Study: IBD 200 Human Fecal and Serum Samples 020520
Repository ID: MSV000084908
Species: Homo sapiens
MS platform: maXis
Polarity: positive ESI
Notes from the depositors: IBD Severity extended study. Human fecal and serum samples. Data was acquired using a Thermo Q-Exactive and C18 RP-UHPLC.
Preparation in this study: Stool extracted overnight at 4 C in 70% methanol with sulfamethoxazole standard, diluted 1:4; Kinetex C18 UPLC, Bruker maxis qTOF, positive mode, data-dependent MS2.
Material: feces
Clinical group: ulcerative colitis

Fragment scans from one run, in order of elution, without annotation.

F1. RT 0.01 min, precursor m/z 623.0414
M/Z	int
331.953	76
351.959	69
353.957	48
393.969	169
413.977	109
415.970	135
455.986	176
457.981	56
475.992	189
477.990	379
540.007	999
541.007	115
558.015	325

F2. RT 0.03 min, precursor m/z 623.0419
M/Z	int
331.952	80
351.959	71
393.970	162
413.977	143
415.975	91
455.987	168
457.986	66
475.994	171
477.990	409
540.005	999
541.008	107
558.017	315

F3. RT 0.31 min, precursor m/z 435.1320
M/Z	int
183.084	124
228.055	555
237.064	185
273.072	388
354.098	608
355.101	112
435.126	999

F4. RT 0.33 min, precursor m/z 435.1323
M/Z	int
183.084	205
192.045	123
228.056	999
237.062	319
272.061	182
273.070	446
323.078	122
354.099	769
375.101	142

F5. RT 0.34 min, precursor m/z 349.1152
M/Z	int
136.037	80
154.049	71
187.057	999
188.063	94
347.094	78

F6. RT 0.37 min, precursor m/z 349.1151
M/Z	int
187.056	999

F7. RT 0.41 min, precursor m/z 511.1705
M/Z	int
509.148	999

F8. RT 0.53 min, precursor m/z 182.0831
M/Z	int
56.943	54
65.038	47
77.038	150
91.054	999
92.058	83
95.049	430
97.969	85
105.043	50
107.049	222
113.963	74
119.049	147
123.043	104
136.075	82

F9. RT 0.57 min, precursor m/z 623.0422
M/Z	int
289.942	46
331.953	126
351.956	48
393.970	182
395.965	50
413.977	95
415.972	114
455.987	147
457.979	66
475.993	191
477.988	322
540.006	999
541.011	105
558.018	304

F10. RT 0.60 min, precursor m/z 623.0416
M/Z	int
331.955	53
351.959	51
393.968	136
413.978	98
415.971	103
455.987	137
475.993	149
477.990	335
540.006	999
541.007	101
558.018	287

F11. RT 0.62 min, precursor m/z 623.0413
M/Z	int
125.989	47
289.941	52
331.952	76
351.959	62
393.970	180
413.977	104
415.971	106
455.987	152
457.982	81
475.995	186
477.989	372
540.007	999
541.006	147
558.018	298
559.020	54

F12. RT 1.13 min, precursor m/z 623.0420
M/Z	int
289.942	72
331.951	95
393.971	243
413.975	108
415.969	114
455.987	229
475.994	214
477.989	379
540.006	999
541.008	124
558.017	385
559.017	53

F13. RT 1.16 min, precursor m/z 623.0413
M/Z	int
125.990	48
290.927	35
329.956	36
331.954	50
393.970	145
413.978	88
415.972	104
455.988	101
457.981	37
475.992	144
477.989	283
478.990	47
540.005	797
541.012	85
558.017	215
623.032	999

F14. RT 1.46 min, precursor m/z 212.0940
M/Z	int
77.038	151
79.054	121
80.050	200
84.959	269
90.903	68
91.053	291
92.024	67
92.049	211
93.071	84
103.054	318
104.050	96
105.056	285
106.028	61
107.035	160
108.045	77
118.061	66
120.043	145
120.080	999
121.081	73
132.077	103
133.051	320
134.024	59
135.030	114
148.074	751
174.987	60
176.069	677
188.925	73
194.082	76

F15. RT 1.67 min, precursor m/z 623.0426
M/Z	int
331.953	85
351.961	73
393.971	222
413.977	98
415.972	113
455.990	228
475.993	220
477.988	407
540.006	999
541.007	101
558.016	333

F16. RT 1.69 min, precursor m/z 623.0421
M/Z	int
331.953	81
351.959	64
393.971	176
413.976	109
415.971	98
455.985	117
457.984	51
475.995	208
477.988	315
478.987	46
540.005	999
541.005	117
558.018	371

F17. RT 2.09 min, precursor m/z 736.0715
M/Z	int
115.034	147
445.207	54
644.011	999
645.014	122

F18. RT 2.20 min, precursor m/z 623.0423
M/Z	int
289.941	59
331.952	64
351.960	65
353.957	53
393.969	177
413.976	97
415.970	138
455.987	156
475.994	139
477.989	384
540.006	999
541.006	116
558.016	286

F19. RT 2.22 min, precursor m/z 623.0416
M/Z	int
331.952	60
351.959	45
353.952	50
393.972	155
413.973	108
415.972	129
455.986	151
457.984	64
475.993	163
477.991	333
478.989	50
540.005	999
541.009	141
558.017	342

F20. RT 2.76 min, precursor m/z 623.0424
M/Z	int
331.954	88
351.957	81
393.970	197
413.976	141
415.972	146
455.984	185
457.980	69
475.996	199
477.987	324
540.005	999
541.011	117
558.015	316

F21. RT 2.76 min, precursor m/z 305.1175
M/Z	int
81.057	35
124.074	68
134.059	999
135.062	115
152.069	488
176.001	59
212.023	39
230.033	34

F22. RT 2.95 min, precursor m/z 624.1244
M/Z	int
196.059	32
252.017	31
270.027	45
385.070	160
386.074	37
403.081	71
429.060	86
447.070	124
540.005	89
622.029	999

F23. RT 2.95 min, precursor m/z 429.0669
M/Z	int
152.069	100
178.047	198
190.015	223
196.058	197
197.064	63
208.027	487
209.029	65
226.037	570
230.040	159
231.044	123
234.008	228
239.027	141
244.049	95
252.018	395
253.022	69
261.022	74
270.027	516
271.030	95
288.037	203
341.081	190
343.059	74
359.088	150
367.061	225
385.070	999
386.076	197
403.081	382
423.019	81
429.062	117

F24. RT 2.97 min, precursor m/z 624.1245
M/Z	int
196.059	32
270.027	35
385.069	126
403.080	63
429.061	54
447.070	86
477.989	37
540.005	89
622.028	999

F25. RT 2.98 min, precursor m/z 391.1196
M/Z	int
108.044	51
136.038	467
137.042	32
152.070	39
178.049	999
179.052	90
196.059	652
197.063	70

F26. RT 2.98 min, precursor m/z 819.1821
M/Z	int
385.069	136
403.080	111
429.060	523
430.063	88
447.070	999
448.075	213
449.074	56

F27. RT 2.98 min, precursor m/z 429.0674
M/Z	int
98.975	67
134.058	53
136.040	45
178.050	278
190.017	470
196.059	148
203.007	67
208.026	771
209.030	101
210.026	54
212.007	45
221.017	49
226.038	999
227.038	55
230.022	107
234.005	144
239.026	118
251.080	52
252.015	137
270.026	201
271.038	49
341.078	50
343.058	72
367.061	228
385.070	217
397.039	166
403.079	62
423.014	105

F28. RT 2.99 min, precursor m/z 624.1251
M/Z	int
385.069	43
477.989	37
540.005	104
558.018	35
622.029	999

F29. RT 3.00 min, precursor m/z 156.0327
M/Z	int
56.966	178
65.039	48
69.069	45
72.936	38
80.049	875
81.033	108
94.066	45
95.052	32
106.027	45
108.044	999
109.042	41
122.061	57
132.042	39
136.038	183
137.025	59
145.991	36
150.055	243

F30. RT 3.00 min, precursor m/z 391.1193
M/Z	int
108.043	44
136.039	450
137.041	39
152.070	48
178.049	999
179.052	96
196.059	636
197.063	47

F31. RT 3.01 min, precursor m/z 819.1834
M/Z	int
196.054	32
218.040	37
385.073	140
403.080	192
429.060	351
430.061	143
447.070	999
448.031	34
448.073	211
449.071	48

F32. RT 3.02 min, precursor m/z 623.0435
M/Z	int
196.059	47
331.951	72
351.955	50
353.953	59
385.069	213
393.969	140
403.082	101
413.974	116
415.970	139
429.060	68
447.075	102
455.987	211
475.994	174
477.990	384
540.006	999
541.010	132
558.016	271

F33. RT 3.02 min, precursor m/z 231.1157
M/Z	int
91.054	79
93.059	32
115.054	123
117.056	47
118.064	100
129.056	32
130.063	286
130.977	34
131.064	35
141.069	60
142.064	67
143.071	999
144.077	190
146.058	50
154.064	216
155.068	58
156.080	180
157.087	178
158.096	672
159.098	81
160.103	32
166.999	31
167.070	133
168.080	344
169.088	46
170.097	38
196.062	32

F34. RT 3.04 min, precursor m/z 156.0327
M/Z	int
56.966	532
72.937	157
74.930	134
80.049	999
81.033	284
81.051	79
82.065	82
84.960	128
92.050	82
94.065	82
96.044	100
97.065	77
106.028	111
108.044	862
109.026	176
122.059	82
136.038	176
137.022	183
142.071	87
143.070	354
150.055	166

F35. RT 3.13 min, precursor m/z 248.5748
M/Z	int
106.028	116
107.047	88
124.038	999
124.084	60
125.040	110
126.044	52
185.071	57
201.137	56

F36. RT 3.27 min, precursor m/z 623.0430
M/Z	int
269.936	43
289.942	56
329.956	43
331.955	67
351.961	54
393.970	192
395.967	45
413.973	104
415.971	113
455.986	172
457.983	50
475.995	150
477.989	345
540.005	999
541.011	108
558.016	317
559.018	49

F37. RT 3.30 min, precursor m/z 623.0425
M/Z	int
289.942	45
331.954	98
351.958	64
353.957	48
393.970	202
413.974	118
415.971	116
455.987	187
457.983	50
475.992	203
477.988	400
478.986	51
540.006	999
541.010	96
558.016	328
559.022	57

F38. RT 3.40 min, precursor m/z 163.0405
M/Z	int
56.965	224
80.051	476
81.036	371
84.959	371
91.054	252
108.042	999
109.028	332
136.039	490

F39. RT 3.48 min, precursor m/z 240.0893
M/Z	int
77.038	56
79.042	273
90.033	38
91.056	44
92.062	34
95.050	91
106.065	607
107.035	380
107.068	36
108.040	36
116.047	61
118.060	48
134.059	460
135.031	958
135.063	46
136.033	59
144.046	36
153.041	407
162.053	999
163.059	76
176.978	45
180.062	45

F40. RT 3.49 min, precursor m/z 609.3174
M/Z	int
229.210	999
528.878	828

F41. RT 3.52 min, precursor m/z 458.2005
M/Z	int
136.075	57
138.092	63
281.093	54
282.092	56
299.069	45
299.103	796
300.104	158
304.086	46
317.112	999
318.094	53
318.118	81

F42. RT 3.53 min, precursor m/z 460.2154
M/Z	int
83.085	69
126.092	109
281.093	150
282.099	39
299.102	999
300.105	367
304.076	41
317.111	981
318.115	200
446.328	55

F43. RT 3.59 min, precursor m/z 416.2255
M/Z	int
164.065	44
227.117	40
255.111	275
256.115	57
273.123	999
274.125	156
289.266	30
315.077	35
381.098	30

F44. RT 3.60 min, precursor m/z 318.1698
M/Z	int
291.062	480
315.653	999
316.157	526

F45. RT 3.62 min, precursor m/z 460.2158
M/Z	int
83.085	59
126.091	57
281.092	113
299.102	999
300.104	191
301.103	34
317.112	695
318.115	137

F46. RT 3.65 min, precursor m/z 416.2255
M/Z	int
112.073	42
131.082	43
167.024	50
214.089	40
216.069	72
227.117	109
255.112	330
256.098	43
273.123	999
274.126	92
342.052	45

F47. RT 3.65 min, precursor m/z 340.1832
M/Z	int
130.063	248
132.083	308
159.092	999
170.060	354
203.056	209
213.043	220
249.113	234
309.075	237
331.223	258
338.106	269

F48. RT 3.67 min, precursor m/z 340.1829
M/Z	int
130.063	253
159.092	999
162.074	213
188.029	190
322.145	226
337.672	326
340.179	966

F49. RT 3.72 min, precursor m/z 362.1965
M/Z	int
188.923	552
207.051	609
216.048	487
236.034	471
252.906	544
302.197	804
324.066	577
343.130	495
359.682	999
360.678	674

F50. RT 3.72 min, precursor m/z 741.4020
M/Z	int
180.097	999

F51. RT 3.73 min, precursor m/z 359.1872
M/Z	int
86.096	288
89.060	241
130.999	284
245.187	208
277.102	248
315.145	241
320.894	339
323.064	525
359.184	999
